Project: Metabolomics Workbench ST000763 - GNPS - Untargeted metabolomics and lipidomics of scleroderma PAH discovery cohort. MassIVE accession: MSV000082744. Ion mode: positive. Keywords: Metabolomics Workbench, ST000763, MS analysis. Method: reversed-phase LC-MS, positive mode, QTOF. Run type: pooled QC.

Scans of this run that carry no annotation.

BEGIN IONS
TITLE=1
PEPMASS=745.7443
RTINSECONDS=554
88.0769 3
88.1130 76
184.0743 2
745.7400 100
END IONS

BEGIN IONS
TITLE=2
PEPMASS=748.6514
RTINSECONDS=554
59.0625 5
69.0491 4
88.1122 24
184.0741 12
219.1689 4
236.2401 11
264.2661 12
341.0949 4
358.1334 7
369.3661 5
451.3871 11
474.4583 12
475.3727 9
477.3932 12
502.4873 11
547.4760 9
561.4816 10
575.4904 9
575.5125 4
589.4991 6
641.6230 7
680.6206 100
713.6510 6
730.7017 62
730.7250 23
731.5751 5
731.7450 12
731.7761 11
END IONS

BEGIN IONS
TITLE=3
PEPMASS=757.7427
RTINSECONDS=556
83.0853 2
88.1135 2
100.1133 18
128.9553 2
184.0663 2
184.0759 6
264.2741 2
281.0485 4
282.2762 2
337.2414 19
337.2523 7
338.2459 14
355.2498 2
361.2690 6
416.3037 5
637.5295 4
696.5849 13
697.5607 1
697.5919 24
715.5972 3
722.6246 1
739.7093 7
740.5266 2
757.7377 100
END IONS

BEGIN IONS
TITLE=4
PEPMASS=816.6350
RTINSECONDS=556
184.0726 57
185.0765 6
337.2436 8
602.5220 7
631.5778 6
681.6265 3
696.5860 27
696.6340 2
715.5729 4
747.5064 4
749.4719 7
749.5105 4
754.5383 10
756.5309 4
756.6053 100
757.6064 8
758.5399 3
758.5663 8
765.5237 8
781.5288 5
782.5528 5
782.5739 4
798.5519 12
799.6186 3
799.6611 4
816.6367 4
END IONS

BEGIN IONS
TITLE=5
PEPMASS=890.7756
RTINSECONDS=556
243.2099 2
261.2213 6
573.4854 16
575.5004 4
576.5059 5
577.5175 30
590.4865 3
591.4904 5
592.5009 4
593.5032 5
599.5028 25
601.5172 3
603.5277 3
616.5011 5
617.5053 7
837.7333 8
855.7418 100
873.7450 6
890.7734 84
END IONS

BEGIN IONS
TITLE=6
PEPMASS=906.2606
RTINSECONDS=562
147.0635 1
207.0338 1
221.0843 4
266.9987 1
281.0509 4
295.1047 1
341.0178 5
355.0697 12
369.1171 1
400.9898 1
415.0362 1
429.0882 18
489.0581 1
503.1073 2
651.1368 1
889.2130 1
906.2586 100
END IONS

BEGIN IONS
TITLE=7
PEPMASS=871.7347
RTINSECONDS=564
277.2150 5
562.4960 1
577.5164 11
589.4807 11
615.4948 17
784.5772 2
854.6649 1
869.0003 1
871.7294 100
END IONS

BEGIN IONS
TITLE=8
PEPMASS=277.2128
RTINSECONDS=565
67.0589 10
88.1157 7
95.0907 4
98.9765 100
107.0881 5
121.1062 6
135.1150 5
137.0919 4
149.1330 8
156.9336 8
157.0162 95
157.0528 7
158.0125 26
158.9958 7
163.1451 4
175.0213 6
179.1108 7
193.0971 5
198.9696 4
216.9592 6
217.0345 4
217.0482 26
217.0744 14
233.0996 4
235.1713 23
235.1900 8
241.1908 7
277.2133 76
END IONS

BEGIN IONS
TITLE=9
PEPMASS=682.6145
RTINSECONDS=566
263.2425 3
367.3351 94
369.3530 13
370.3515 8
371.3512 3
385.3465 8
647.5804 10
665.4643 9
665.5735 4
665.5959 4
682.6189 100
END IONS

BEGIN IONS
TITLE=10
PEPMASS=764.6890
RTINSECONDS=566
88.1121 5
102.1281 33
184.0744 3
237.2208 3
465.3914 28
467.4112 17
490.3944 3
491.4052 10
493.4233 100
495.4371 4
496.4414 4
497.4432 5
519.4373 35
521.4547 36
523.4704 3
547.4695 77
549.4775 3
553.5098 4
561.4887 3
575.5041 16
577.5010 5
579.5298 41
616.1677 3
617.1746 17
682.6392 3
729.5496 2
729.6948 2
747.6426 7
END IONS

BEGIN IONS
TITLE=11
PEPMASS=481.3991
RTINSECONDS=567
88.1131 33
89.1169 21
257.0123 6
373.9723 10
394.2481 16
413.2710 8
421.2108 8
481.4015 100
END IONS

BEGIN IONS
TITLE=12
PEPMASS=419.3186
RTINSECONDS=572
57.0734 10
71.0877 10
88.1092 4
88.1141 8
89.1139 7
89.1195 2
149.0217 76
167.0353 13
253.1267 7
275.1687 19
298.8892 16
318.1872 16
336.1919 8
336.2177 17
419.3158 100
END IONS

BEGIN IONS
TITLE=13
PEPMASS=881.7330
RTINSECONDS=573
59.0624 4
184.0694 1
493.4408 1
550.4848 1
575.5031 1
577.5025 1
592.5417 1
602.5038 1
762.5043 1
773.5264 1
792.5510 1
796.6445 26
799.7153 1
821.6532 1
822.6137 1
837.6517 1
846.6470 1
863.7448 1
863.7666 3
863.8084 1
864.6694 2
881.7257 100
END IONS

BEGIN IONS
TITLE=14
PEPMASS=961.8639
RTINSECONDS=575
88.1122 17
431.3286 4
517.3362 4
613.4764 3
614.4845 5
615.5070 4
616.4946 6
624.5025 5
625.5200 10
626.5244 13
647.5018 9
648.4800 3
648.5049 8
649.5135 42
650.5193 100
651.5348 6
652.5349 7
674.5078 4
901.6095 5
917.7197 5
926.7436 6
926.7833 12
944.6960 4
944.7438 34
944.8159 6
958.6636 4
END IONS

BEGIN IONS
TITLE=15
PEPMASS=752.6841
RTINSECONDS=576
88.1134 5
361.2773 1
453.3930 16
465.3906 1
467.4087 6
479.4076 18
481.4256 8
493.4240 14
495.4418 2
507.4398 12
509.4424 1
509.4617 2
521.4553 4
535.4702 15
537.4886 1
549.4826 6
563.5042 10
577.5197 9
752.6768 100
END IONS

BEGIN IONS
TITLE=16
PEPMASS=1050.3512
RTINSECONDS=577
88.1135 54
184.0737 69
185.0742 1
793.6631 31
794.6615 12
795.6266 3
822.6666 9
1033.8049 14
1050.3563 100
END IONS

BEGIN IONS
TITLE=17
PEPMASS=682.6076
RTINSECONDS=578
161.1303 3
203.1845 3
243.2149 3
257.2303 3
259.2469 3
273.2551 3
279.2426 2
297.2371 7
367.3400 3
369.3504 100
370.3536 4
371.3616 3
609.3941 4
647.6209 7
665.4602 10
665.4727 4
665.5769 19
682.6101 39
END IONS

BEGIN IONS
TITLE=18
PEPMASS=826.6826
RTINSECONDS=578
161.1318 2
184.0731 1
265.2495 1
525.3882 6
527.4099 12
529.4279 6
553.4323 1
603.5334 39
808.5934 1
808.7278 1
821.6700 5
826.6885 100
END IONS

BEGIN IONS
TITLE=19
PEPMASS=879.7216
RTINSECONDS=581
184.0730 1
532.4647 1
533.4581 1
534.4674 4
549.4771 3
558.4614 2
564.5161 2
574.4913 1
622.4835 2
623.4927 4
628.5215 1
649.5087 1
745.6159 1
797.6541 1
819.4392 1
821.6573 17
835.6371 1
844.6660 1
844.7296 1
860.6671 1
861.7461 1
861.7755 2
862.6539 1
862.6827 1
862.7242 1
862.7552 2
876.9228 1
879.7130 100
END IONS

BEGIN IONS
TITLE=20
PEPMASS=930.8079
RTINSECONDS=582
88.1136 13
468.3570 4
485.3528 7
486.3591 5
568.4479 4
597.4835 13
615.5167 3
617.5002 4
617.5496 4
629.5020 4
631.5483 4
633.4868 9
635.4969 9
833.5421 5
845.6609 24
847.6812 9
848.6833 100
849.5647 3
865.5884 5
865.6211 3
872.6942 11
895.6291 11
895.7295 3
913.6984 6
913.7385 5
913.7800 5
921.7125 4
927.7198 3
END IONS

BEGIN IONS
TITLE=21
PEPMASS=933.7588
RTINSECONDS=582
59.0625 13
88.1132 2
847.6652 6
848.6779 100
851.6918 2
873.6669 4
898.7892 2
916.7984 2
END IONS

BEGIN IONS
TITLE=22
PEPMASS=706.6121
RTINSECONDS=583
147.1165 3
149.1350 2
161.1340 4
175.1476 5
184.0740 4
189.1656 4
215.1780 5
229.1935 3
243.2121 3
245.2220 2
273.2599 2
287.2770 2
303.2318 7
313.2899 7
321.2389 3
367.3374 22
369.3527 100
385.3283 4
385.3490 10
629.5363 5
665.5821 3
671.5516 3
689.5788 4
689.6083 2
689.7036 2
689.7296 2
706.6081 59
END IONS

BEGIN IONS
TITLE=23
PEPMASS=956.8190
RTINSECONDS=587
88.1139 7
184.0735 3
275.2447 2
337.2720 4
597.4791 4
609.4911 3
611.4906 4
611.5135 3
623.4933 2
623.5159 3
635.4984 11
637.5153 4
647.4986 7
657.4826 2
659.5184 5
683.5608 3
798.6720 21
871.6635 4
873.7032 4
874.6919 100
879.5941 2
898.6846 12
898.7338 4
924.7661 2
939.7139 3
939.7463 5
939.7900 2
END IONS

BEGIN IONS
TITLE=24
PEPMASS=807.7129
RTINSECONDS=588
59.0637 4
184.0720 5
493.4171 3
493.4285 1
495.4421 6
507.4247 1
507.4565 1
508.4483 1
512.4637 1
519.4474 6
521.4634 6
533.4440 3
534.4484 2
547.4688 10
549.4916 4
550.4982 1
551.4983 1
575.5087 8
577.5113 6
578.5087 4
603.5278 3
604.5270 3
605.5257 4
606.5402 3
624.4904 1
772.6361 1
772.6863 1
807.7128 100
END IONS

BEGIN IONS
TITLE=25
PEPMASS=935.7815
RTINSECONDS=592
59.0621 7
850.6968 10
858.6962 1
875.6096 1
875.6415 1
899.6535 1
918.7476 1
918.8655 1
932.7919 1
935.7737 100
END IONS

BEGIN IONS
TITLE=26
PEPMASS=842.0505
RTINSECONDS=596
88.1120 9
102.1309 10
561.5673 47
577.5262 60
764.4828 28
823.7712 57
823.8260 100
END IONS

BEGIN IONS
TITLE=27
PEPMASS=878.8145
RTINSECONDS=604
74.0984 3
102.1289 26
184.0705 1
551.5070 1
575.4880 1
576.5083 1
577.5148 4
591.5203 1
591.5447 1
598.4822 2
598.5775 1
605.5538 1
622.4721 1
624.4886 1
861.7116 2
861.7542 2
861.8668 2
864.7158 1
864.7490 1
875.9553 1
878.8079 100
END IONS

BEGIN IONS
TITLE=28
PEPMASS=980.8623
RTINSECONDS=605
60.0847 1
88.1129 1
102.1286 21
281.0445 1
291.2322 1
341.0132 1
355.0650 1
429.0861 1
429.3694 1
430.0834 1
445.3691 1
503.1122 1
504.1102 1
655.4866 1
826.6940 1
952.7407 1
952.7667 1
963.6965 2
963.7296 5
963.7706 1
977.7307 1
980.8567 100
END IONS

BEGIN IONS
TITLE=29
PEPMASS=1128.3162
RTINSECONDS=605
147.0660 1
207.0297 1
221.0833 3
281.0501 4
295.0997 1
341.0162 2
355.0685 11
369.1215 1
415.0346 1
429.0854 11
503.1021 3
577.1216 1
651.1384 1
1095.2579 1
1111.2805 3
1128.3086 100
END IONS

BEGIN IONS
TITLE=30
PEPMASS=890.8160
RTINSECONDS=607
88.1135 23
575.5026 4
577.5184 25
579.5334 8
603.5342 4
605.5491 2
617.5160 2
873.7474 5
890.8065 100
END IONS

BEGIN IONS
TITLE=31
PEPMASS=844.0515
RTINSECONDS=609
88.1133 78
572.5829 50
573.4935 100
END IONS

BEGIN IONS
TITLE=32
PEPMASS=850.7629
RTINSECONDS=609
295.0653 1
547.3436 1
549.4758 4
550.4855 7
551.4925 9
552.4954 9
553.4993 5
554.4959 1
554.5248 2
555.5121 2
574.4904 2
575.4953 8
576.4985 13
577.5045 12
578.5081 8
579.5020 2
579.5243 3
580.5385 1
603.5347 2
604.5283 3
605.5297 3
606.5411 1
799.6380 1
815.6697 2
815.7192 1
815.7412 1
833.7327 5
850.7656 100
END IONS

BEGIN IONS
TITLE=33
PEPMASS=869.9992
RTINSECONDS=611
184.0703 21
264.2700 34
265.2759 50
552.5123 48
571.4680 25
586.5691 50
588.5945 100
782.5520 29
END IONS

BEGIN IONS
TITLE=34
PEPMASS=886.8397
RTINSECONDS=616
263.2367 4
339.2896 3
563.5015 2
573.4862 3
575.5012 4
577.5175 13
587.5013 73
589.5159 100
591.5319 8
599.5014 49
601.5162 69
603.5320 6
613.5156 7
615.5327 4
627.5322 3
851.7440 5
869.7557 42
END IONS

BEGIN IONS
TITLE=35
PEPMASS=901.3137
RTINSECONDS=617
314.2756 3
339.2881 3
575.5009 3
576.5049 9
577.5122 20
578.5188 33
579.5215 39
580.5291 11
595.8483 3
596.8558 46
597.8619 23
599.4995 8
600.5043 14
601.5091 22
602.5189 16
603.5254 19
604.5302 14
605.5391 12
606.5394 4
612.8840 24
613.8907 12
625.5182 3
626.5187 15
627.5243 20
628.5286 9
883.7629 23
884.7663 19
901.3147 100
END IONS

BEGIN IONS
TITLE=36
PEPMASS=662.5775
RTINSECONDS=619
159.1125 2
189.1653 4
243.2103 3
259.2423 3
365.3202 29
367.3336 17
369.3507 100
662.5806 31
END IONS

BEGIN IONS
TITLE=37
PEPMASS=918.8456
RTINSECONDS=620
88.1139 48
603.5333 2
605.5458 2
612.8730 2
613.8884 28
614.8918 16
918.8411 100
END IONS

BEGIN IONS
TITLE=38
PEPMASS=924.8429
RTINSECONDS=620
201.1639 3
203.1799 5
265.2536 4
269.2275 6
287.2380 10
295.2426 3
313.2553 12
339.2900 17
575.5027 9
577.5175 51
601.5183 18
603.5322 100
623.5029 5
625.5173 85
627.5331 14
651.5330 53
889.7631 6
907.7719 63
921.8365 3
END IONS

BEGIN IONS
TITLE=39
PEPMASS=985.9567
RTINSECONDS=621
88.1133 64
102.1287 100
103.1308 17
129.1008 6
868.8607 4
879.7216 7
879.7412 10
880.8412 7
898.8425 5
903.7314 4
END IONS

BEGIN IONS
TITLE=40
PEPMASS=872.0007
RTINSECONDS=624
109.1016 16
254.2748 24
337.2801 18
567.5051 36
572.4736 24
572.5682 100
572.6104 12
573.4727 18
573.4973 24
574.5029 48
574.5887 60
576.4926 24
597.4911 49
598.4714 49
598.5905 37
599.5042 49
600.5043 49
600.6140 98
784.5709 98
854.7285 15
854.7459 44
854.8140 44
854.8325 44
END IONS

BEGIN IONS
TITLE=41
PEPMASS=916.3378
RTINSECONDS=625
610.8719 6
611.8781 55
612.8852 48
613.8897 20
614.8932 2
916.3367 100
END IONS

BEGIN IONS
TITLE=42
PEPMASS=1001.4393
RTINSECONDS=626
88.1131 3
102.1285 21
103.1264 1
603.5353 1
627.5299 2
628.5316 1
651.5284 2
652.5321 1
653.5421 1
653.5727 1
654.5522 5
655.5631 4
656.5591 5
656.5878 2
679.5700 1
680.5695 3
699.5421 1
700.5181 2
700.5535 1
895.8599 2
896.8904 1
905.7719 1
913.8790 5
919.2746 2
934.5937 1
984.8081 1
998.6550 1
1001.4330 100
END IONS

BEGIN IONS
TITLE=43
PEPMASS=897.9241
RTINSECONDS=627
88.1151 25
264.2726 23
265.2623 18
287.2370 24
552.4934 17
575.5071 39
576.4984 24
577.5238 55
578.5177 17
579.5087 39
580.5251 22
597.4844 82
598.4744 74
598.5767 71
599.5024 61
600.5043 89
600.6149 79
615.5198 18
616.6246 22
624.4959 34
625.5188 18
641.6262 23
810.5814 66
880.7075 27
880.7411 100
880.7746 21
880.8573 53
897.9254 27
END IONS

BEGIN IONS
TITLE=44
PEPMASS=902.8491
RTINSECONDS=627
263.2354 3
339.2874 4
340.2934 4
341.2998 3
552.5032 6
553.5074 5
573.4845 4
575.4998 2
576.5062 4
577.5138 16
578.5198 23
579.5237 26
599.5030 10
600.5051 35
601.5117 59
602.5209 78
603.5256 100
604.5361 71
605.5394 84
606.5504 15
607.5550 19
627.5308 6
628.5356 25
629.5404 35
631.5613 3
867.7689 12
885.7792 72
899.9202 3
END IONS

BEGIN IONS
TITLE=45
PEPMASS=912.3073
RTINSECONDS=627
203.1797 5
264.2670 5
269.2236 5
287.2404 7
327.2947 5
339.2871 5
565.5200 7
591.5325 100
599.4960 5
603.5359 8
605.5468 4
607.8508 10
608.8633 8
609.8621 12
610.8691 7
611.5013 8
611.8784 5
612.8716 4
613.5179 22
614.6168 4
615.5312 4
625.5090 19
627.5316 8
639.5296 7
894.8613 48
895.7697 20
895.8099 5
912.3159 54
END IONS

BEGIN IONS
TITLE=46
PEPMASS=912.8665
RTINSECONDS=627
203.1789 5
264.2674 10
269.2269 7
287.2365 10
327.2897 4
339.2902 5
565.5172 9
589.5164 4
591.5331 100
599.4991 5
603.5326 2
611.5018 7
613.5157 22
614.6212 12
615.5307 6
625.5170 25
627.5358 7
628.5992 4
630.6161 9
632.6316 4
639.5353 5
894.8587 71
895.7676 27
END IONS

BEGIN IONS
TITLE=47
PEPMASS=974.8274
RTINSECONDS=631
88.1140 4
102.1278 3
116.1437 73
267.2647 2
577.5253 2
601.5201 8
605.5303 4
627.5617 2
675.5537 14
677.5588 5
921.6990 1
957.6943 5
957.8040 4
974.8158 100
END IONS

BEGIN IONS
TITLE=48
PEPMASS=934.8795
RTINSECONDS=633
60.0830 1
74.0986 2
102.1285 29
603.5366 1
605.5516 1
627.5363 1
916.9006 1
934.8759 100
END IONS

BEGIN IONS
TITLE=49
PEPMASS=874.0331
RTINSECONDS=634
261.2155 7
264.2684 7
265.2743 22
266.2784 11
313.2734 8
574.4915 35
574.5907 47
575.5005 62
576.4856 39
576.5081 100
576.6016 26
577.5164 34
578.5127 36
579.5190 17
591.5376 8
594.6071 9
599.4974 36
600.5071 85
601.5223 14
602.5153 31
602.5436 14
604.5100 13
616.6145 11
616.6344 8
856.7380 9
856.7613 23
856.7975 29
856.8532 55
END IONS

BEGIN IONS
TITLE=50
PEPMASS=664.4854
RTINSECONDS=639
243.2178 4
287.2788 3
367.3336 10
369.3519 100
377.2532 7
496.2682 15
629.5095 5
629.5466 13
664.4834 8
END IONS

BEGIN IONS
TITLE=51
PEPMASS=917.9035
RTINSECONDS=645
264.2688 6
265.2675 4
575.4988 4
576.5078 7
590.5125 4
592.5364 7
594.5546 3
601.5198 8
602.5189 18
603.5320 31
604.5351 65
606.5473 7
613.8844 8
614.6214 4
615.5360 10
615.6252 8
616.5377 23
617.5460 49
618.5516 100
619.5645 14
620.5674 30
630.5502 9
635.6493 5
643.5643 5
644.5674 9
882.7919 5
899.8954 71
900.8044 15
END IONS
